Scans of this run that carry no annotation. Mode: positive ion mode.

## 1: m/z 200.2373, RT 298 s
104.0301 190
106.9944 242
109.1052 216
128.9464 175
138.9743 170
150.8422 309
155.1102 268
157.8843 293
158.9554 237
163.0464 252
178.9911 180
200.2368 999

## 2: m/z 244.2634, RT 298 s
114.9697 203
115.9978 220
116.0278 254
181.9971 293
226.1787 378
244.2648 999

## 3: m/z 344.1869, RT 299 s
162.0200 857
163.0221 39
164.0165 53
181.0338 28
182.7895 27
211.1302 35
212.1516 32
240.2344 139
241.2355 51
245.0521 28
254.2435 39
307.8435 26
327.2167 26
342.3175 26
344.1869 999

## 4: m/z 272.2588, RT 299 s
94.8653 116
97.1041 213
99.0620 201
104.0686 156
121.1016 148
121.9765 132
137.1376 229
158.9607 177
163.0083 233
175.9046 165
183.1716 136
209.1811 152
211.1244 165
224.2372 197
225.2476 165
227.2219 180
236.2225 173
239.1108 201
247.2238 136
248.0188 160
253.1790 120
254.2086 132
254.2477 943
255.2492 293
256.2517 148
262.1433 225
264.1695 185
272.2556 999

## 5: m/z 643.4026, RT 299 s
82.9649 61
87.8723 72
101.0595 62
140.0372 604
141.0423 90
142.0379 105
146.0971 73
205.1449 60
227.1230 61
227.8880 72
257.8077 84
266.0866 77
278.8600 62
281.2664 93
296.7267 62
322.2047 999
323.2092 219
324.2101 127
324.2553 84
325.2266 109
364.3612 90
367.1696 60
378.1604 78
380.1859 64
396.1940 60
417.2244 72
494.2343 84
626.3885 64

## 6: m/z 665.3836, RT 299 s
117.0907 165
124.0500 172
162.0198 999
163.0261 165
168.1084 153
184.0717 143
186.1227 150
240.2309 156
257.8173 165
288.1897 140
302.1506 143
316.1305 156
319.1790 146
333.1405 153
339.1529 169
341.1851 146
344.1859 958
345.1835 528
351.1538 267
366.1733 442
393.2211 172
407.2864 159
454.3505 140
547.2552 150
587.3682 150
627.3147 140
643.9822 165
665.3770 172

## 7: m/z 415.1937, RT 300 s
119.0812 220
160.1163 220
190.1712 340
265.2600 267
267.1616 261
268.1703 241
268.2224 220
315.1301 994
316.1305 460
319.1683 303
320.9830 293
333.1422 999
333.2161 220
335.1405 476
351.1491 983
351.2067 220
353.1357 241
360.2310 235
364.6512 241
365.6607 230
367.1531 225
369.1600 649
370.1852 225
378.1648 419
389.1537 340
396.1593 225
413.1475 241
413.2450 225

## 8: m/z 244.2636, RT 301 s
122.8700 94
134.1012 88
143.9991 163
153.8223 48
208.1699 72
217.8793 137
226.1859 147
244.2638 999

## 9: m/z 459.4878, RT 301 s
183.1743 78
184.1176 62
192.0436 75
213.2656 66
227.0782 88
229.1388 75
230.2487 999
231.2516 124
247.1208 69
252.9545 66
276.1070 62
278.0238 65
318.1602 73
333.1494 63
362.1476 81
376.1212 85
378.1651 76
380.2791 83
380.6982 94
394.1426 69
413.5035 65
439.2713 78
443.1515 66
451.2444 66
452.2336 68
453.0798 66
457.1659 79
459.4844 219

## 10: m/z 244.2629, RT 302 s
142.1340 266
172.0458 155
173.0804 233
203.1728 233
219.1024 311
226.2558 266
232.1048 72
244.2654 999

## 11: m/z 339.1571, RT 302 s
85.1072 64
87.1059 297
120.0926 200
135.9570 380
140.0386 258
145.0368 180
147.1161 329
181.1182 200
219.0935 251
224.1327 284
232.1200 64
255.1070 219
257.9516 239
261.0916 284
268.1119 309
283.1443 284
315.6641 438
320.1322 148
322.2102 258
322.2566 374
323.1713 251
337.1350 226
337.1927 219
337.2439 290
337.2767 77
339.1558 999

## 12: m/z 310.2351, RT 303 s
75.0613 240
143.1007 363
149.8595 274
151.0794 212
153.0955 130
157.1006 233
161.0615 356
168.1524 335
181.1530 253
189.1223 280
239.1755 383
252.2307 137
257.1919 219
266.0576 267
275.1989 322
276.1995 253
283.0406 75
293.1984 219
295.1769 315
308.1230 280
308.2347 294
308.2696 185
310.2331 999

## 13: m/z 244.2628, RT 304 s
93.0704 158
142.0368 55
155.0878 187
226.2546 187
227.1950 147
227.2579 220
244.2630 999

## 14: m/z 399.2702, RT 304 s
123.1170 171
155.0903 182
173.0732 198
182.0749 156
196.1694 156
199.1642 198
229.1387 163
237.1496 209
253.1348 220
265.2244 152
267.1356 163
268.1215 163
272.0569 171
292.1264 186
339.1163 167
339.1712 175
348.8098 167
349.1849 182
354.2017 171
359.8990 167
360.1495 220
376.7076 182
378.1609 771
379.2286 216
390.7050 209
393.1422 213
397.1166 179
399.2694 999

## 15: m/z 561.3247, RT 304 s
124.0810 150
157.0931 109
213.1240 114
216.1061 150
230.2570 121
254.2467 112
259.0867 109
263.1071 121
291.1550 104
311.2693 123
324.2159 107
369.2598 104
373.2162 157
383.2321 104
396.1015 109
415.2347 152
435.2701 116
441.6670 119
468.0609 107
486.2769 135
518.7026 116
541.3206 128
543.3235 178
559.1463 102
559.2715 123
559.3238 116
559.3782 999
561.3317 183

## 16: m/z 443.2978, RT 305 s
97.0649 88
103.0506 86
112.1067 72
177.0830 67
182.0561 74
223.1480 86
231.2691 71
245.0863 72
264.1597 83
268.1702 104
277.0924 69
287.2012 90
287.6834 74
297.1516 109
312.2877 76
337.1230 78
353.6628 95
360.1555 178
363.2534 83
378.1575 132
390.2726 81
391.6962 76
397.0598 86
402.0811 71
425.2494 122
433.9639 79
441.2439 127
443.2962 999

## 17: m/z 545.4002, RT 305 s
107.0937 155
151.1110 198
155.1026 148
174.0839 151
187.0654 178
225.1221 172
230.2419 145
255.0718 161
261.1074 148
276.1266 151
305.1693 151
347.4033 219
349.1988 155
365.1740 145
370.2081 175
373.2028 151
379.1665 151
409.3480 158
417.9802 161
447.2898 172
472.4601 188
480.4828 188
493.2133 188
498.4900 222
526.5775 172
530.9268 188
543.3922 148
545.4011 999

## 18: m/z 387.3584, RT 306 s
107.0870 61
120.1035 58
123.0751 57
129.0571 58
137.0630 61
147.0026 70
169.1286 71
170.7932 84
202.9034 57
204.1491 84
251.1577 57
260.9146 72
268.2622 989
269.2676 215
284.1322 58
295.0298 66
305.1242 80
330.1626 63
332.9475 67
339.9298 86
345.1125 63
349.1911 57
360.2403 61
374.1833 63
379.1201 79
385.3237 86
385.7516 59
387.3549 999

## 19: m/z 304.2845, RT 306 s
99.0838 197
102.0637 251
108.0007 128
111.0772 266
122.0885 212
128.0401 202
145.1421 212
203.0621 256
215.0029 261
238.9447 153
247.0925 221
250.2508 202
256.2610 246
257.2651 162
260.1955 148
263.1214 157
263.9465 79
265.1272 236
268.2582 231
269.1972 246
273.2884 261
286.2751 202
287.2080 128
287.2721 167
291.3315 246
295.2109 246
302.2716 197
304.2857 999

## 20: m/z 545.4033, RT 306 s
121.1016 190
125.8441 197
154.0271 165
247.1019 165
263.1296 165
276.1200 165
277.1455 162
283.0102 172
285.1657 169
329.2128 179
393.2275 183
404.4816 172
443.1060 200
487.1500 176
489.9899 190
491.4747 183
492.5997 225
493.2267 172
498.4872 193
498.5212 204
498.6080 186
498.9903 165
507.4850 211
508.0138 197
508.3187 208
521.5511 190
523.2330 172
545.4030 999

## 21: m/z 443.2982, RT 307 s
131.0463 186
158.1268 138
163.8703 216
200.1450 143
213.0477 199
220.1043 277
239.0923 216
247.1331 177
268.2680 160
278.9264 173
308.2938 156
313.1740 212
321.3074 151
347.1476 173
349.1664 195
360.9751 160
365.8699 182
377.1245 160
378.1681 294
383.2673 190
417.7567 225
424.2529 169
429.2454 143
430.1895 169
440.2679 156
441.2073 173
441.2616 363
443.3012 999

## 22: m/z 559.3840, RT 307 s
123.0442 186
171.1000 177
189.1030 208
213.1147 208
213.2422 190
216.2208 181
230.2478 367
246.2585 261
285.8816 181
309.0836 252
322.9494 203
370.2235 225
386.4746 195
410.8101 190
415.2199 172
423.2544 199
429.2330 221
435.1871 195
481.7437 212
491.1000 252
514.4489 203
515.0806 199
519.0378 248
541.1864 186
543.3221 212
551.6048 195
557.3512 243
559.3793 999

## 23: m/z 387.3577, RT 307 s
97.9528 62
115.0936 86
126.0988 91
165.1316 79
175.1433 86
200.1987 66
205.0939 74
211.1045 84
211.2056 62
223.0741 57
232.2383 93
244.2623 67
268.2645 999
268.3205 67
269.2663 170
269.2988 111
339.1570 67
343.1280 98
345.1869 76
348.0009 57
357.1616 64
369.2973 62
385.2054 62
385.2757 79
385.3170 116
385.3968 83
385.7326 110
387.3587 571

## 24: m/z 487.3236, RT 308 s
83.0864 146
101.0556 106
163.1101 101
187.1120 103
198.0573 111
210.0510 126
238.9512 108
241.1545 113
263.2978 111
266.1616 101
287.1646 101
300.2078 111
322.2925 123
323.0177 136
350.0148 98
359.2055 123
361.3157 106
388.0877 108
390.8824 133
413.8801 98
415.1921 103
426.1734 131
442.2780 121
458.1703 101
467.1216 101
485.3175 98
485.7365 103
487.3236 999

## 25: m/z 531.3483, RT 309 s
80.0544 78
125.0980 78
188.1022 95
203.1759 63
225.0749 57
227.0695 53
299.1441 57
303.1270 72
303.2031 75
354.1761 56
360.1299 69
373.2190 63
375.1542 54
386.1197 54
387.2108 68
389.1740 61
408.2390 73
424.9879 82
430.2068 60
434.2301 54
437.0446 61
481.0116 71
484.2055 54
498.2849 90
529.2520 72
529.3240 98
529.4153 54
531.3504 999

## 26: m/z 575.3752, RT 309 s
172.0982 50
174.0948 46
175.1671 47
177.1125 66
235.1299 47
243.1198 47
269.0379 57
308.1443 63
332.1611 67
336.1786 49
347.1335 46
351.2291 49
364.1759 56
380.8345 60
390.2420 53
392.2168 60
448.1830 62
455.1445 50
456.8731 57
503.3188 47
529.3160 57
537.3217 49
542.2892 56
555.2507 53
572.3885 78
573.0644 50
573.2997 50
575.3784 999

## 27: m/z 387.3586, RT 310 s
95.0457 117
103.9005 110
159.1366 150
160.1018 247
161.1024 107
161.1400 107
181.0783 161
193.1839 105
219.1733 145
229.1151 125
268.2638 999
269.2694 194
282.1549 112
290.1418 115
299.2817 110
315.1453 130
331.1578 135
331.2411 145
332.1938 110
346.1929 115
349.1560 143
368.8555 117
374.9963 112
379.2139 105
379.9229 120
385.3128 125
385.3246 120
387.3625 260

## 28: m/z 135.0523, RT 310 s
116.0322 113
124.9756 48
128.9737 18
135.0512 999

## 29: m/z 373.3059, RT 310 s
109.1011 35
132.9659 59
136.9584 43
138.8854 35
167.1198 47
184.1717 43
201.0917 42
221.1562 36
254.2484 999
255.2524 188
276.9868 41
282.1379 42
283.7370 35
287.1813 39
308.7972 42
314.2135 42
315.1378 35
329.1049 37
330.2677 37
337.0248 38
351.1765 40
352.9341 36
354.2618 55
354.2993 47
354.3442 35
369.1607 37
371.3383 35
373.3058 541

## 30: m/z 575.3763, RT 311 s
97.1081 84
115.0381 106
123.0377 89
136.0452 91
179.1083 105
181.1209 82
203.1020 77
245.1333 74
330.2858 77
361.1039 82
375.1962 81
401.0532 72
419.2137 77
431.9242 86
434.3083 77
456.7324 72
458.9836 75
460.2073 74
463.1047 81
491.3825 79
493.3111 82
499.2748 105
519.2943 79
537.3177 75
556.3380 106
571.7457 84
572.2689 182
575.3759 999

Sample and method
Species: Homo sapiens
Instrument: maXis
Method: C18 reverse phase, ESI positive, maXis
Clinical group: healthy
Material: hand skin swab
Extract: ethanol-water (1:1)
Title: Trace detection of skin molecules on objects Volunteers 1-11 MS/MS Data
